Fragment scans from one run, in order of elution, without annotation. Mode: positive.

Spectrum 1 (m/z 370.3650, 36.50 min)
msms <- data.frame(productMz = c(314.2843, 324.3311, 325.3452, 335.2979, 340.3742, 342.2961, 352.3585, 353.3342),
  relInt = c(320, 38, 42, 143, 37, 41, 999, 120))

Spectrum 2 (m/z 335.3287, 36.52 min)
msms <- data.frame(productMz = c(95.0848, 109.1006, 111.1163, 123.1164, 125.0955, 149.1319, 167.1425, 191.1787, 317.3191, 335.3297),
  relInt = c(88, 138, 84, 177, 96, 85, 114, 105, 79, 999))

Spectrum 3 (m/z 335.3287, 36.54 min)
msms <- data.frame(productMz = c(97.0605, 109.0993, 111.0523, 123.1220, 125.1603, 149.1267, 167.1469, 191.1601, 233.2675, 317.3262),
  relInt = c(94, 176, 88, 234, 123, 102, 333, 325, 105, 999))

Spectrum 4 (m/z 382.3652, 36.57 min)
msms <- data.frame(productMz = c(99.0434, 282.3141, 284.3302, 322.3453, 323.3296, 340.3550, 352.3554, 354.3719, 364.3570, 382.3691),
  relInt = c(60, 48, 312, 269, 999, 43, 46, 317, 213, 794))

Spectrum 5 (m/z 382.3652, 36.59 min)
msms <- data.frame(productMz = c(282.3098, 284.2937, 298.2890, 322.3488, 323.3295, 352.3514, 354.3625, 364.3752, 365.3266, 382.3683),
  relInt = c(49, 292, 43, 150, 362, 58, 999, 796, 109, 571))

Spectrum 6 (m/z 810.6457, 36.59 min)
msms <- data.frame(productMz = c(120.9650, 184.0725, 207.9973, 227.2001, 338.3397, 339.2885, 361.1906, 417.2521, 603.5278, 625.5134),
  relInt = c(57, 999, 289, 94, 110, 75, 94, 73, 89, 156))

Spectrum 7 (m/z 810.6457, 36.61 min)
msms <- data.frame(productMz = c(338.3756, 417.2286, 473.3600, 625.5965, 792.7938, 793.7125),
  relInt = c(61, 134, 999, 192, 39, 36))

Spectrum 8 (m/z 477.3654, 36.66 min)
msms <- data.frame(productMz = c(123.1363, 151.1421, 293.1540, 300.2545, 420.3381, 421.2625, 441.4014, 458.5036, 459.4176, 460.3935),
  relInt = c(50, 96, 55, 55, 51, 189, 105, 50, 999, 96))

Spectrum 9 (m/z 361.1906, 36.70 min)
msms <- data.frame(productMz = c(249.0666, 305.1288, 361.1912),
  relInt = c(224, 822, 999))

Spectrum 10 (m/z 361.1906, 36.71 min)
msms <- data.frame(productMz = c(305.1622),
  relInt = c(999))

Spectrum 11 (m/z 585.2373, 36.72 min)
msms <- data.frame(productMz = c(211.1988, 339.9787, 419.2689, 441.2881, 442.4326, 475.3312, 529.3062, 566.4091, 567.5858, 568.2594),
  relInt = c(258, 143, 42, 36, 42, 77, 95, 68, 439, 999))

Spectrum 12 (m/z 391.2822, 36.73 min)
msms <- data.frame(productMz = c(71.0733, 113.1024, 149.0044, 166.9876, 261.1108, 279.1255, 373.3331),
  relInt = c(126, 296, 999, 200, 161, 878, 172))

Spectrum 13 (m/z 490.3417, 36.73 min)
msms <- data.frame(productMz = c(209.1377, 221.2303, 265.0625, 266.0660, 321.1231, 322.1270, 336.3576, 344.6697, 377.1845, 378.1882),
  relInt = c(59, 62, 86, 88, 280, 482, 87, 74, 472, 999))

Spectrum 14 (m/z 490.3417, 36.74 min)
msms <- data.frame(productMz = c(377.2555, 378.3350, 433.3494, 434.3082, 472.4512, 473.4608),
  relInt = c(34, 95, 224, 999, 262, 214))

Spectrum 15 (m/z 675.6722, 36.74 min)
msms <- data.frame(productMz = c(184.0726, 185.0760, 186.0765, 338.3379, 400.0085, 408.3697, 539.1168, 545.2776, 563.2905, 619.3563),
  relInt = c(999, 225, 88, 82, 41, 40, 42, 138, 199, 121))

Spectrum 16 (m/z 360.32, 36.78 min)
msms <- data.frame(productMz = c(249.0669, 305.1286, 360.3224),
  relInt = c(118, 884, 999))

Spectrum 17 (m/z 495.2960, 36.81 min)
msms <- data.frame(productMz = c(155.1824, 421.2142, 435.3510, 437.4827, 439.1963, 448.4443, 449.4312, 459.5050, 477.3924, 478.5028),
  relInt = c(51, 37, 109, 30, 232, 999, 70, 71, 554, 253))

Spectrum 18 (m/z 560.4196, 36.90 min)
msms <- data.frame(productMz = c(420.3688, 442.4924, 473.3927, 476.3575, 498.4279, 504.3821, 515.4648, 541.5438, 542.5307, 543.4503),
  relInt = c(159, 104, 999, 608, 121, 203, 200, 256, 777, 235))

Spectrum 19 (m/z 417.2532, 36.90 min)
msms <- data.frame(productMz = c(305.1288, 361.1912, 417.2540),
  relInt = c(248, 999, 102))

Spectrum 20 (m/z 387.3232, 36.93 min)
msms <- data.frame(productMz = c(173.1526, 201.1424, 219.1558, 331.2370, 369.3226, 370.3565),
  relInt = c(70, 999, 103, 59, 206, 539))

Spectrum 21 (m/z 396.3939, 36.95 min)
msms <- data.frame(productMz = c(298.3392, 323.3921, 336.3828, 337.3810, 338.3548, 340.3259, 360.3897, 368.4326, 378.3712, 379.3602),
  relInt = c(111, 358, 246, 76, 95, 71, 146, 299, 999, 176))

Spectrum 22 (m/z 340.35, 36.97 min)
msms <- data.frame(productMz = c(242.3079, 270.2983, 296.3088, 304.3459, 305.3210, 322.3648, 323.3175),
  relInt = c(31, 35, 45, 71, 437, 113, 999))

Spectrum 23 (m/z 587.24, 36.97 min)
msms <- data.frame(productMz = c(95.0848, 109.1011, 147.8934, 210.1884, 211.2049, 281.7939, 309.9997, 321.1262, 341.9972, 376.8467),
  relInt = c(612, 512, 501, 524, 999, 495, 481, 572, 981, 474))

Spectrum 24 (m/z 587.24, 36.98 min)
msms <- data.frame(productMz = c(211.2434, 342.0317, 514.2501, 515.3840, 527.4937, 529.4985, 530.3246, 531.3882, 569.3673, 570.3073),
  relInt = c(150, 99, 39, 38, 48, 78, 42, 100, 655, 999))

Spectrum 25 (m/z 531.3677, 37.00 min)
msms <- data.frame(productMz = c(403.3777, 419.4735, 429.5233, 441.4456, 459.5074, 471.5784, 475.3529, 486.4471, 513.4639, 514.4535),
  relInt = c(88, 78, 82, 85, 67, 92, 999, 162, 797, 67))

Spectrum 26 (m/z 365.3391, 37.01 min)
msms <- data.frame(productMz = c(95.0849, 109.1006, 113.0591, 123.0800, 123.1164, 137.0956, 137.1320, 151.1475, 155.1062, 365.3392),
  relInt = c(484, 853, 999, 375, 877, 431, 795, 664, 467, 654))

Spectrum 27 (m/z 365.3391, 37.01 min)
msms <- data.frame(productMz = c(197.1259, 211.1600, 225.1299, 239.1718, 253.1881, 267.2116, 281.2113, 295.2294, 319.3418, 347.3348),
  relInt = c(154, 173, 237, 222, 205, 214, 281, 178, 291, 999))

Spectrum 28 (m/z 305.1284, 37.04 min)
msms <- data.frame(productMz = c(249.0394),
  relInt = c(999))

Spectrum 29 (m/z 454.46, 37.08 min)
msms <- data.frame(productMz = c(324.3274, 394.3333, 409.4146, 419.3495, 422.3311, 436.4270, 437.3551, 454.4541),
  relInt = c(43, 57, 50, 49, 51, 318, 999, 597))

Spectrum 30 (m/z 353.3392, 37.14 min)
msms <- data.frame(productMz = c(109.0997, 123.1609, 137.0846, 167.2006, 191.1577, 297.3207, 321.2917, 335.3428, 336.2972, 353.3393),
  relInt = c(69, 110, 73, 96, 81, 82, 95, 999, 95, 491))

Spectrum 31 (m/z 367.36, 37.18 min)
msms <- data.frame(productMz = c(109.1408, 111.1262, 123.1075, 149.1544, 165.2114, 311.2959, 321.3160, 349.3680, 350.4232, 367.3616),
  relInt = c(77, 71, 92, 87, 72, 142, 83, 999, 83, 579))

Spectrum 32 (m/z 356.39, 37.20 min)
msms <- data.frame(productMz = c(184.2083, 212.2057, 268.2041, 300.3392, 326.3970, 328.3724, 338.3610, 339.3280),
  relInt = c(168, 126, 47, 772, 126, 270, 999, 195))

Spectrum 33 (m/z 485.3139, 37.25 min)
msms <- data.frame(productMz = c(373.1909, 429.2534, 485.3157),
  relInt = c(171, 999, 118))

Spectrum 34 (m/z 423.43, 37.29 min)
msms <- data.frame(productMz = c(99.0548, 123.0751, 140.1200, 155.0522, 350.3102, 367.2752, 377.3774, 387.4131, 405.3419, 406.4119),
  relInt = c(392, 143, 377, 223, 119, 612, 166, 116, 999, 148))

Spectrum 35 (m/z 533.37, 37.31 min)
msms <- data.frame(productMz = c(417.4895, 459.3808, 473.5260, 474.4618, 475.5315, 477.2975, 487.5504, 514.5500, 515.5048, 516.4656),
  relInt = c(52, 89, 533, 254, 222, 173, 57, 53, 999, 141))

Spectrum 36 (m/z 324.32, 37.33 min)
msms <- data.frame(productMz = c(198.2220, 226.2763, 240.2193, 254.2261, 267.2183, 268.3286, 279.2366, 282.3179, 306.2812, 307.2541),
  relInt = c(101, 113, 109, 173, 83, 112, 999, 93, 435, 228))

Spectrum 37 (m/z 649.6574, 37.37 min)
msms <- data.frame(productMz = c(312.3207, 338.2959, 593.3553, 631.5496),
  relInt = c(999, 226, 35, 36))

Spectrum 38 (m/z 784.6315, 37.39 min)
msms <- data.frame(productMz = c(120.9651, 184.0724, 207.9971, 305.1270, 312.3233, 361.1906, 417.2533, 473.3156, 577.5139),
  relInt = c(38, 704, 308, 48, 84, 999, 918, 273, 84))

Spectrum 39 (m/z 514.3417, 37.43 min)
msms <- data.frame(productMz = c(402.2750, 458.3130, 459.2930),
  relInt = c(168, 999, 65))

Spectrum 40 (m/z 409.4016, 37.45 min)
msms <- data.frame(productMz = c(109.1301, 111.1151, 123.1126, 125.1256, 137.1793, 151.1255, 165.1768, 193.2137, 373.4056, 391.3956),
  relInt = c(108, 59, 127, 82, 72, 166, 81, 94, 182, 999))

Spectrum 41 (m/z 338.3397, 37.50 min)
msms <- data.frame(productMz = c(198.2029, 212.2182, 226.2509, 240.2565, 254.2995, 268.2716, 282.3111, 303.3497, 321.3527),
  relInt = c(33, 32, 40, 50, 55, 44, 35, 501, 999))

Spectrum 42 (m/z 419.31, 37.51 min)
msms <- data.frame(productMz = c(123.1162, 149.0227, 149.0594, 306.1332, 307.1344, 362.1943, 363.1977),
  relInt = c(46, 999, 48, 41, 52, 108, 335))

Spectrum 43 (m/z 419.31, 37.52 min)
msms <- data.frame(productMz = c(85.1132, 113.0953, 127.0884, 149.0097, 261.0920, 275.0900, 289.1133, 293.1512, 363.1678, 401.3748),
  relInt = c(242, 100, 681, 158, 178, 999, 184, 299, 274, 179))

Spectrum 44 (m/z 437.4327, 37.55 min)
msms <- data.frame(productMz = c(109.1060, 123.1304, 125.1434, 137.1365, 151.1749, 165.1689, 179.1654, 193.2248, 401.4297, 419.4326),
  relInt = c(707, 637, 485, 476, 876, 432, 351, 718, 584, 999))

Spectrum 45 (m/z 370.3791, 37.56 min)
msms <- data.frame(productMz = c(97.1007, 284.3296, 310.3080, 310.3453, 314.1866, 324.3238, 325.3278, 340.3557, 342.2980, 352.3560),
  relInt = c(33, 39, 35, 65, 229, 106, 213, 100, 38, 999))

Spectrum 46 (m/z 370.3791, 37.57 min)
msms <- data.frame(productMz = c(296.3131, 310.3189, 314.2613, 325.3419, 335.3377, 342.3497, 352.3750, 353.3305, 355.0695),
  relInt = c(57, 48, 147, 47, 58, 78, 999, 130, 50))

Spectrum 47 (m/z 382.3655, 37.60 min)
msms <- data.frame(productMz = c(97.1006, 99.0434, 114.0906, 284.3300, 308.3303, 323.3293, 340.3554, 354.3716, 364.3568, 382.3690),
  relInt = c(41, 55, 56, 326, 41, 999, 87, 339, 290, 881))

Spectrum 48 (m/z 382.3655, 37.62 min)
msms <- data.frame(productMz = c(284.3422, 310.3109, 323.3512, 337.3383, 340.3672, 352.4175, 354.4139, 364.3987, 365.4459, 382.3699),
  relInt = c(278, 117, 365, 69, 136, 56, 999, 666, 105, 719))

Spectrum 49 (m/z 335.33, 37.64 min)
msms <- data.frame(productMz = c(121.1482, 123.1567, 125.1061, 135.0433, 149.1044, 151.1177, 191.1331, 205.2437, 233.2391, 317.2899),
  relInt = c(92, 218, 100, 93, 130, 105, 484, 90, 113, 999))

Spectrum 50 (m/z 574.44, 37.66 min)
msms <- data.frame(productMz = c(227.2179, 255.2831, 462.3798, 473.3972, 515.3847, 516.5231, 518.7419, 555.6379, 556.6686, 557.4919),
  relInt = c(118, 108, 118, 117, 109, 483, 554, 258, 999, 293))

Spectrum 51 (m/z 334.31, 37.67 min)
msms <- data.frame(productMz = c(95.0848, 109.1002, 123.1161, 124.1182, 204.2089, 256.1911, 298.0642, 305.2983, 316.2987, 334.3073),
  relInt = c(17, 19, 15, 9, 9, 9, 8, 10, 25, 999))

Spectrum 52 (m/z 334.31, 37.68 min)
msms <- data.frame(productMz = c(101.0870, 109.1227, 151.1843, 165.2159, 193.2166, 208.2238, 264.2483, 292.3281, 316.2946, 317.2552),
  relInt = c(76, 84, 111, 141, 77, 222, 99, 148, 999, 147))

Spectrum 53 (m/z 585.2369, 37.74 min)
msms <- data.frame(productMz = c(211.1926, 340.0014, 475.2840, 529.3524, 566.4370, 567.5758, 568.2410),
  relInt = c(278, 154, 40, 92, 50, 288, 999))

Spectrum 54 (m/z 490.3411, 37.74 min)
msms <- data.frame(productMz = c(99.0438, 101.9249, 121.8753, 242.7794, 321.1242, 322.1269, 336.3606, 377.1859, 378.1891, 434.2504),
  relInt = c(47, 46, 49, 47, 111, 136, 81, 356, 999, 260))

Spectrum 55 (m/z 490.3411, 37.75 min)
msms <- data.frame(productMz = c(377.2138, 378.2121, 432.4065, 433.3348, 434.2527, 472.4258, 473.3158),
  relInt = c(61, 69, 31, 202, 999, 278, 144))

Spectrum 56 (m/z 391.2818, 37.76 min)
msms <- data.frame(productMz = c(149.0153, 167.0233, 261.1536, 279.1378, 335.2950, 373.4152),
  relInt = c(999, 210, 162, 981, 42, 239))

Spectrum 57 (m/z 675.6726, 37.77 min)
msms <- data.frame(productMz = c(124.9991, 138.1270, 165.8639, 184.0724, 185.0758, 186.0768, 489.2222, 545.2815, 563.2934, 563.4242),
  relInt = c(63, 68, 40, 999, 234, 91, 66, 98, 69, 50))

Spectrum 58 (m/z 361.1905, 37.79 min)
msms <- data.frame(productMz = c(249.0666, 250.0698, 305.1288, 306.1323, 361.1913),
  relInt = c(287, 126, 907, 685, 999))

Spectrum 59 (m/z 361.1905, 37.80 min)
msms <- data.frame(productMz = c(175.0985, 249.0321, 305.1656, 306.1830, 344.3271),
  relInt = c(43, 34, 688, 999, 37))

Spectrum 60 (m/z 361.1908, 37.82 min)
msms <- data.frame(productMz = c(249.0666, 305.1288, 361.1913),
  relInt = c(224, 814, 999))

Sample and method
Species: Homo sapiens
Mass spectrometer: LTQ Orbitrap Velos
Preparation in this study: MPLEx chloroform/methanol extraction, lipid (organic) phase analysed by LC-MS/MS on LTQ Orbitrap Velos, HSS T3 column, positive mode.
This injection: treatment: mock infection; material: primary human microvascular endothelial cells; method: lipidomics, positive mode, HSS T3 column, LTQ Orbitrap Velos; time: 48 h; extract: MPLEx chloroform phase (lipids)
Title: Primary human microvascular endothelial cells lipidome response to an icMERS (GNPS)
